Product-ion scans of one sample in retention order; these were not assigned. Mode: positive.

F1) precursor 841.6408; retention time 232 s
114.066 69
124.997 47
184.074 999
185.072 136
186.076 74
209.071 110
398.441 68
444.385 91
782.565 199
783.575 569
784.083 108
784.583 357
823.574 44
823.686 167
824.594 82
824.678 50
829.463 67
841.650 809

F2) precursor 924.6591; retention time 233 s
184.036 28
184.073 260
446.114 24
810.590 144
811.430 29
811.602 999
812.608 270
812.791 21

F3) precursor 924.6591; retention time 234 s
71.072 42
184.073 189
185.074 26
810.598 159
811.504 22
811.604 999
812.609 198

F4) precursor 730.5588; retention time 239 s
184.073 999
185.075 32
712.565 41

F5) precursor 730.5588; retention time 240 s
184.073 999
185.076 44

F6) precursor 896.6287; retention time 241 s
184.074 443
779.685 20
782.562 264
783.487 35
783.572 999
784.583 566
784.665 46
838.623 34
839.627 61

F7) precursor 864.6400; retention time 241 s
80.972 47
104.107 51
147.982 26
184.073 999
185.077 47
524.361 35
636.385 22
749.854 22
752.561 43
805.564 42
806.335 70
806.568 460
806.944 30
807.566 68
809.001 27
846.633 35
864.643 460

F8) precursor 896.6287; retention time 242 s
184.072 234
782.565 106
783.571 999
784.498 21
784.582 521
838.625 48

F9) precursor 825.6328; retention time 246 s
104.110 25
162.955 23
184.072 999
185.077 37
766.484 28
768.578 23
807.562 69
808.580 213
825.632 565

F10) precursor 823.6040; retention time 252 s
86.097 114
125.003 93
184.074 999
185.077 127
429.254 26
765.485 46
805.551 115
806.558 135
806.596 60
823.603 400

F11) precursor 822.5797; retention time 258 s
40.960 49
86.094 63
104.103 60
162.954 68
184.074 999
185.075 166
268.097 51
639.472 40
649.452 38
677.480 47
763.470 86
764.456 30
804.549 352
804.733 24
805.545 29
805.569 31

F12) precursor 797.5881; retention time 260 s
86.095 39
184.074 999
575.500 22
656.563 23
738.453 30
739.455 21
779.546 36
780.552 112
797.597 230

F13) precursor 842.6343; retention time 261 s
184.073 750
186.077 103
283.275 46
550.260 31
674.422 34
730.531 47
782.546 77
784.580 999
785.591 191
785.667 28
807.545 38
808.573 30
824.579 116
842.642 85

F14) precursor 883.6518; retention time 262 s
104.107 842
104.145 30
331.173 111
537.326 41
566.306 157
760.576 71
770.554 214
865.554 31
883.649 999

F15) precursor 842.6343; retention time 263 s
184.074 662
243.208 166
261.225 162
628.543 40
637.457 108
680.591 33
782.559 69
784.332 20
784.583 999
785.210 24
785.278 40
785.530 75
785.588 500
786.146 72
786.448 47
786.520 138
824.555 119

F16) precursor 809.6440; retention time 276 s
184.073 999
185.076 33
792.591 47

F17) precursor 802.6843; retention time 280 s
86.096 79
111.115 32
184.074 999
185.076 147
187.078 33
385.258 21
619.469 44
744.552 47
758.576 48
784.584 276
785.585 135
802.684 436

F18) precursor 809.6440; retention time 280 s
86.095 33
104.105 22
124.997 22
184.073 999
185.075 93
792.585 88
809.644 149

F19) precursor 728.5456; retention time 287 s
86.095 29
104.108 34
184.073 999
337.273 47
392.293 27

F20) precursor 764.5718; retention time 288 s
57.070 42
79.052 40
184.075 999
185.078 204
186.078 173
187.083 37
337.270 58
361.268 42
378.279 45
385.276 112
508.279 51
543.310 43
575.512 37
623.502 987
624.509 303
647.412 39
706.537 271
707.533 85

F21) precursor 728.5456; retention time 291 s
104.108 33
184.073 999
337.271 82
392.287 26
587.534 27
711.564 34

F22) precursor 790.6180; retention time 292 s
59.049 30
86.095 55
111.078 32
146.984 29
184.073 999
185.075 96
186.078 143
406.310 39
585.533 33
649.518 59
677.552 24
678.508 31
702.460 21
732.559 56
733.547 32
747.483 30
772.539 23
790.619 456

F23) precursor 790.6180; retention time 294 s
57.032 48
99.079 64
164.006 62
184.073 999
185.076 120
186.076 38
262.075 22
409.735 54
592.352 33
649.524 89
650.524 95
691.463 25
723.540 47
732.550 88
732.971 26
772.558 53
773.485 32
790.618 661

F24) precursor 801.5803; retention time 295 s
184.073 999
185.075 60
783.568 198
784.581 107
801.585 75

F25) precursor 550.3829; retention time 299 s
86.095 124
95.082 64
104.107 685
106.064 238
165.088 166
165.156 53
166.054 55
184.074 999
185.075 242
266.090 128
267.101 61
329.866 232
429.374 81
491.236 85
505.473 177
532.375 225
542.277 239
550.376 900

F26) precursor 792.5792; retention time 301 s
86.059 38
184.075 893
185.072 72
186.076 37
407.304 98
447.311 63
507.278 49
532.364 59
593.372 142
603.531 83
650.517 112
651.531 999
652.534 51
728.289 39
734.575 189
735.555 57
774.566 66
792.584 980

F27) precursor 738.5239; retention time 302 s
76.075 400
175.144 466
184.074 952
253.796 72
287.238 120
313.277 484
361.264 539
378.280 999
439.221 166
452.316 475
495.445 550
521.681 137
522.244 137
597.485 880
680.415 668
680.508 332
721.492 134
738.529 400

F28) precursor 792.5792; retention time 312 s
86.098 121
117.093 37
124.083 58
179.982 103
184.072 999
251.135 51
341.304 148
385.266 126
547.348 91
651.535 977
652.233 42
652.539 179
653.755 36
734.573 202
758.557 114
774.549 48
775.509 43
792.589 637

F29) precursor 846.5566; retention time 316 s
104.110 285
184.075 464
504.330 66
547.474 73
659.208 161
660.424 152
666.626 144
742.533 86
787.485 327
788.607 129
826.603 194
828.551 443
829.536 247
846.549 999

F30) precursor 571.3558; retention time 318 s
90.061 72
93.069 44
104.106 568
105.110 132
123.082 44
134.089 62
177.115 77
178.116 91
184.073 999
185.076 185
267.097 85
327.201 71
371.233 86
496.342 126
553.308 51
553.347 79
554.348 40
571.357 636

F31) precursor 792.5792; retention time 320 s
130.159 86
131.066 42
150.135 100
184.073 999
185.079 98
228.179 21
239.164 102
589.476 33
651.534 286
652.536 147
653.092 35
718.600 27
734.485 26
734.580 86
756.531 53
788.296 38
792.583 441

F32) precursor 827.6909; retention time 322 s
60.079 48
86.096 30
95.083 27
124.998 37
165.111 42
184.073 999
185.078 116
518.318 25
809.586 588
810.596 321
827.701 198

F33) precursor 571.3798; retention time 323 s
45.045 45
57.035 35
87.100 34
104.108 608
136.079 36
166.059 37
175.114 40
184.073 914
185.075 143
284.109 26
371.225 42
384.210 54
496.339 999
497.282 35
497.341 114
553.343 98
554.370 28

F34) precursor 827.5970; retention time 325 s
86.094 24
184.073 999
185.076 72
277.021 29
524.370 25
610.481 26
809.585 342
809.683 31
810.596 297
827.600 149

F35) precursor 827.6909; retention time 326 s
76.075 31
86.096 30
184.073 999
185.076 104
185.117 50
326.973 22
524.366 25
784.564 34
809.586 421
810.598 300
827.697 252

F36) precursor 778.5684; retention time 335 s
44.050 94
109.098 78
139.150 55
184.073 999
197.117 73
361.271 70
385.272 60
386.274 70
387.287 368
390.270 81
392.291 108
445.117 61
637.556 223
638.570 87
703.572 815
704.582 95
760.556 83
778.574 322

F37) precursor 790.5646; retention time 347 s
161.970 75
184.072 999
185.076 359
186.080 68
187.076 29
289.177 93
309.204 43
385.264 24
406.311 60
510.215 90
589.488 21
605.543 148
649.516 251
690.480 45
756.555 45
772.560 129
773.535 45
790.556 632

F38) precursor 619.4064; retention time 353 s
59.059 63
104.107 270
143.105 32
184.072 224
201.129 24
202.128 334
265.269 64
282.088 106
306.747 43
306.973 70
504.347 29
518.318 23
526.337 71
544.338 999
545.006 39
545.343 159

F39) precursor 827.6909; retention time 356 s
58.063 32
76.076 238
77.077 26
97.065 23
184.073 999
371.221 27
385.269 30
768.551 62
809.685 29
810.515 42
810.596 40
827.700 368

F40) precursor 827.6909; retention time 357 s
60.082 33
76.076 548
184.073 999
185.076 64
657.454 37
753.557 20
809.591 61
809.639 31
821.713 38
827.690 449

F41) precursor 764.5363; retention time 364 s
76.077 72
98.984 62
155.009 128
184.074 196
190.128 48
233.229 106
293.224 55
373.263 108
378.274 130
380.280 50
385.273 71
386.275 47
387.286 195
623.500 999
624.504 311
651.450 56
689.572 49
764.531 173

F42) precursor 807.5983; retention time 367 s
86.096 45
184.073 999
185.079 67
392.292 20
413.298 21
441.240 22
445.336 28
473.461 21
547.322 24
685.487 28
732.606 29
748.548 38

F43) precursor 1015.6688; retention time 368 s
313.272 42
325.138 12
496.334 163
497.272 9
520.334 82
521.670 7
522.346 81
593.176 38
828.477 32
1013.943 5
1015.667 999

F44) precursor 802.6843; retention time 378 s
86.097 30
184.073 999
185.076 134
460.289 21
784.586 24
802.687 357

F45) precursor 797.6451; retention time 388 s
71.085 44
86.094 33
134.119 118
180.178 48
184.073 999
352.323 66
556.522 24
578.696 22
595.313 31
613.548 43
656.568 165
657.586 29
738.443 21
753.556 34
762.546 27
779.537 86
780.562 159
781.349 22

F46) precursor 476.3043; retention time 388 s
89.059 894
101.068 932
103.037 312
129.091 402
133.085 953
163.996 136
169.083 177
178.114 859
187.108 328
188.151 999
313.277 158
314.277 988
316.196 67
371.223 53
402.182 223
459.181 38
459.256 762
459.305 62

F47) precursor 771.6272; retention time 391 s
57.069 21
81.070 41
104.106 62
136.120 56
184.073 999
337.270 20
407.308 26
459.162 25
629.537 82
630.547 168
630.599 50
631.541 24
728.552 71
753.612 21
771.631 207

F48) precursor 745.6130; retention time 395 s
86.095 45
89.060 29
99.044 45
104.109 22
124.998 21
184.073 999
185.077 39
385.270 22
493.303 35
604.537 399
605.545 75
745.619 234

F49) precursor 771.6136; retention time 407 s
44.050 61
184.073 999
201.162 41
250.247 48
272.244 50
343.296 60
383.254 36
392.293 32
408.322 64
485.333 51
506.366 25
587.534 27
628.507 26
628.535 37
629.544 96
630.550 380
631.559 210

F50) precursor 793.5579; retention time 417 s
57.069 33
184.074 274
288.238 126
341.299 42
385.272 34
462.299 37
547.390 29
651.530 77
652.462 54
652.536 999
653.546 878
654.105 28
667.472 30
725.467 34
725.557 133
727.078 36
776.543 32
793.555 216

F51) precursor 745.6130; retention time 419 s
44.050 35
55.054 28
86.097 36
119.094 23
184.073 841
185.074 25
307.282 22
547.331 27
603.537 63
604.539 999
605.543 323
745.610 177

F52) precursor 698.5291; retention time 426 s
119.083 122
119.097 54
146.977 175
171.100 235
184.075 961
264.267 211
295.108 116
335.255 166
364.264 424
515.452 141
518.478 65
547.398 324
567.349 183
639.448 160
640.419 313
640.454 263
645.478 76
698.530 999

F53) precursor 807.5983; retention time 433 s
86.098 85
117.109 42
184.074 999
185.079 42
207.176 29
524.353 26
624.554 22
740.559 30
748.561 49
749.569 27

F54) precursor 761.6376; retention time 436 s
184.074 999
185.077 189
186.079 84

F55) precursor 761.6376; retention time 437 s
100.112 23
184.073 999
185.076 208
186.079 39
761.641 184

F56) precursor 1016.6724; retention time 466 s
104.107 56
184.071 128
496.337 193
497.335 31
521.341 36
522.270 16
535.345 73
568.324 22
624.417 34
666.489 17
725.568 48
726.560 28
771.629 19
783.573 20
851.645 61
918.366 27
970.562 81
1016.672 999

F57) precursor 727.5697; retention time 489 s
71.073 25
83.049 23
94.077 24
111.115 47
175.113 70
184.072 999
337.274 41
366.182 40
390.279 35
544.495 28
665.556 23
668.491 57
669.446 24
691.185 39
710.552 75
727.572 404

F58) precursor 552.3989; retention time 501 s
71.086 30
100.108 60
104.106 539
105.110 35
125.095 109
184.075 724
266.095 84
313.178 154
337.232 19
383.178 19
476.314 148
494.321 261
517.208 101
534.328 139
534.381 104
552.402 999

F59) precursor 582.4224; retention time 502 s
43.018 26
60.080 32
80.973 27
104.106 545
105.006 23
106.111 22
125.057 25
166.060 20
175.144 23
184.071 65
186.074 31
247.244 25
286.139 22
523.224 78
524.371 999
525.371 89
537.246 24
539.262 26

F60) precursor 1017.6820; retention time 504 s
104.107 149
184.074 61
496.335 101
497.333 13
498.334 24
504.341 40
522.344 42
546.343 78
568.312 32
726.565 74
755.548 15
836.608 26
923.550 19
981.531 17
999.628 24
1000.594 18
1010.796 13
1017.681 999

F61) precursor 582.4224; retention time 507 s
86.099 57
95.054 36
95.083 37
104.106 146
137.094 48
184.074 116
241.156 30
305.158 35
326.990 25
449.086 32
506.358 28
523.233 22
524.372 999
525.371 142
566.217 66

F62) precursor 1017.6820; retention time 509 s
105.111 128
184.071 55
339.141 17
352.313 12
496.339 273
497.326 10
520.007 10
522.351 121
542.318 58
544.343 18
581.420 82
601.444 13
625.449 22
814.665 17
815.606 45
1017.682 999

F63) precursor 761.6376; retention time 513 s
86.097 37
104.105 36
184.073 999
185.076 195
186.079 50
273.148 24
703.563 46

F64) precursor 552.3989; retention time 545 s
104.107 999
105.109 80
152.990 75
175.106 68
184.074 601
246.082 72
342.965 53
367.290 88
371.225 119
412.189 172
476.304 106
493.224 130
494.280 279
494.328 511
518.320 86
534.353 89
535.368 56
552.401 734

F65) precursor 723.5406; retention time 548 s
60.064 209
133.085 273
186.075 75
203.125 121
361.266 137
364.248 20
494.283 37
495.113 64
518.485 35
546.353 162
627.590 60
649.310 19
664.389 112
664.483 175
665.460 50
665.879 61
674.449 27
723.537 999

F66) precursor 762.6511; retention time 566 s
57.069 26
100.113 42
109.101 25
124.998 33
184.073 999
185.076 297
186.076 50
187.075 39
704.576 51
762.647 400

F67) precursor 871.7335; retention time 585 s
59.060 74
184.074 703
370.382 56
810.642 32
812.496 28
813.681 999
814.687 329
827.702 40

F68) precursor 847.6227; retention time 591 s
86.095 170
97.062 121
99.043 106
184.071 999
253.110 107
421.233 66
471.268 437
506.484 52
520.413 69
777.365 98
788.538 223
788.585 106
789.675 444
789.732 71
790.472 254
811.544 159
811.591 44
834.649 130

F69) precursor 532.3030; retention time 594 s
59.064 47
73.026 534
73.058 27
99.042 162
150.133 190
184.070 999
195.139 144
284.255 478
284.306 31
321.280 147
356.256 206
432.088 257
443.154 160
451.221 327

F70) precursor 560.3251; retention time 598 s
45.046 145
86.097 37
104.106 999
105.110 36
115.078 32
125.002 57
164.953 89
184.074 868
201.158 144
279.195 110
341.254 30
353.000 27
390.304 24
485.081 41
501.242 182
502.235 43
542.317 643
543.336 234

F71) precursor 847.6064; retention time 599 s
66.069 38
86.906 72
184.073 999
184.117 40
330.099 204
470.567 114
664.537 30
720.450 96
759.530 43
759.595 171
788.363 111
788.536 75
789.537 173
789.671 187
847.611 996

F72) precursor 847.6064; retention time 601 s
184.073 302
185.075 182
253.103 34
337.254 37
496.745 32
504.507 129
505.471 20
712.490 56
739.524 43
788.529 90
789.517 145
789.587 20
789.665 201
790.751 93
825.613 53
832.018 38
837.081 34
847.608 999

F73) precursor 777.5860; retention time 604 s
109.030 43
184.073 999
184.122 23
186.077 196
375.262 65
398.835 51
402.838 152
555.202 82
596.381 35
636.541 28
637.552 37
670.298 98
688.384 38
703.561 85
733.612 23
761.530 51
777.596 213

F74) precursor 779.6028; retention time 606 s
184.073 999
185.074 141
262.054 273
334.691 47
402.838 30
404.838 165
419.840 126
421.330 41
563.252 60
681.589 118
692.423 35
704.572 77
710.200 67
720.516 180
721.576 108
722.530 67
761.590 99
779.610 290

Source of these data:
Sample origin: Homo sapiens
Acquired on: 6545 Q-TOF LC/MS
Run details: dose: 10 uL injection
Project: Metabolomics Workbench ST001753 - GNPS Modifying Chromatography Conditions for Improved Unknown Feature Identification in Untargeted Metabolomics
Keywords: GNPS
MassIVE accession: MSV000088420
